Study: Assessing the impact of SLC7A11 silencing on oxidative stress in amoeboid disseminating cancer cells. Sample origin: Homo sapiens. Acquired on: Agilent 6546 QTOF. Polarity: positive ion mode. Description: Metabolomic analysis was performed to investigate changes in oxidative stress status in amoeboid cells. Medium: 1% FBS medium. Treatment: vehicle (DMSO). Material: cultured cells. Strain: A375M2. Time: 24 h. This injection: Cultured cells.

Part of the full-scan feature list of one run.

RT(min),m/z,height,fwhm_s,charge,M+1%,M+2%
5.10,395.989,1.1e4,21,-,-,-
5.10,242.915,1.0e4,147,-,-,-
5.14,145.048,5.8e3,10,-,-,-
5.15,214.927,1.3e4,20,-,-,-
5.15,298.869,1.1e4,54,-,-,-
5.17,209.127,3.3e4,13,1,15,-
5.19,428.827,2.5e4,128,-,-,-
5.19,180.929,1.4e4,135,-,-,-
5.20,255.132,6.8e3,12,-,-,-
5.20,109.942,6.4e3,25,-,-,-
5.20,102.942,5.6e3,45,-,-,-
5.22,116.940,2.2e4,139,-,-,-
5.24,150.056,1.0e4,17,-,-,-
5.24,414.839,5.9e3,120,-,-,-
5.25,198.939,2.2e4,135,-,-,-
5.25,664.112,1.7e4,21,1,29,-
5.27,133.031,1.2e4,10,-,-,-
5.27,104.052,9.5e3,10,-,-,-
5.29,123.053,3.2e4,34,-,-,-
5.29,134.026,6.6e3,97,-,-,-
5.29,450.015,6.5e3,44,-,-,-
5.30,465.981,8.1e3,43,-,-,-
5.30,686.093,5.2e3,19,1,42,-
5.32,376.892,8.6e3,116,-,-,-
5.32,410.816,7.2e3,56,-,-,-
5.34,396.887,6.4e3,35,-,-,-
5.35,368.874,1.3e4,41,-,-,-
5.35,196.916,1.1e4,62,-,-,-
5.35,218.888,8.7e3,145,-,-,-
5.35,226.127,6.9e3,8,-,-,-
5.37,202.923,1.1e4,138,-,-,-
5.39,412.860,2.2e4,143,-,-,-
5.39,428.034,1.3e4,43,-,-,-
5.40,465.316,1.4e4,50,1,34,-
5.40,372.869,7.8e3,111,-,-,-
5.42,456.825,8.2e3,79,-,-,-
5.44,154.964,1.4e4,47,-,-,-
5.44,632.786,5.6e3,66,-,-,-
5.47,374.902,1.3e4,108,-,-,-
5.47,588.821,9.8e3,111,-,-,-
5.47,396.884,7.7e3,27,-,-,-
5.47,588.830,6.3e3,10,-,-,-
5.47,398.873,5.2e3,122,-,-,-
5.50,252.864,6.3e3,119,-,-,-
5.52,121.050,7.5e3,35,-,-,-
5.54,610.804,7.2e3,95,-,-,-
5.55,352.907,9.1e3,41,-,-,-
5.55,314.950,5.7e3,42,-,-,-
5.57,330.927,2.2e4,42,1,9,-
5.57,604.789,7.4e3,118,-,-,-
5.57,200.937,5.8e3,72,-,-,-
5.59,271.211,2.1e4,21,-,-,-
5.59,226.127,1.1e4,8,-,-,-
5.65,362.983,6.9e3,103,-,-,-
5.65,470.983,5.6e3,7,-,-,-
5.65,662.917,5.5e3,15,-,-,-
5.67,295.032,3.4e4,15,-,-,-
5.67,275.035,5.8e3,16,-,-,-
5.67,274.039,5.8e3,13,-,-,-
5.69,502.924,7.2e3,13,-,-,-
5.70,464.978,3.1e4,14,-,-,-
5.70,152.036,2.0e4,17,1,9,-
5.70,486.958,1.1e4,15,1,19,13
5.70,405.025,6.0e3,15,-,-,-
5.72,273.038,2.3e4,16,-,-,-
5.72,449.001,9.7e3,13,-,-,-
5.72,449.010,6.3e3,15,-,-,-
5.72,470.996,5.3e3,15,-,-,-
5.74,640.940,7.2e3,16,-,-,-
5.75,252.142,8.2e3,83,1,18,-
5.77,170.099,1.3e4,78,-,-,-
5.79,140.949,1.1e4,101,-,-,-
5.82,394.851,5.8e3,105,-,-,-
5.84,341.109,8.0e3,11,-,-,-
5.85,363.090,1.1e4,11,-,-,-
5.87,230.889,8.3e3,120,-,-,-
5.87,127.062,6.0e3,11,-,-,-
5.90,110.975,1.5e4,61,-,-,-
5.92,352.933,5.9e3,31,-,-,-
5.94,436.975,7.5e3,12,-,-,-
5.94,245.049,7.0e3,16,-,-,-
5.94,239.032,6.7e3,13,-,-,-
5.95,173.091,6.5e3,14,-,-,-
5.95,100.038,5.4e3,13,-,-,-
5.97,414.995,2.0e4,11,1,14,-
5.97,566.842,1.2e4,114,-,-,-
5.97,211.096,9.6e3,60,-,-,-
5.97,127.086,8.1e3,44,-,-,-
5.97,590.959,5.9e3,11,-,-,-
5.99,406.943,1.8e4,11,1,11,-
5.99,102.054,1.3e4,14,-,-,-
5.99,444.889,6.1e3,11,-,-,-
6.00,223.068,2.4e4,15,1,11,-
6.00,215.015,1.4e4,10,-,-,-
6.00,428.924,5.3e3,12,-,-,-
6.07,210.104,8.5e3,44,-,-,-
6.09,257.101,1.2e4,65,-,-,-
6.09,218.909,5.7e3,140,-,-,-
6.10,450.809,6.6e3,129,-,-,-
6.10,418.877,6.3e3,120,-,-,-
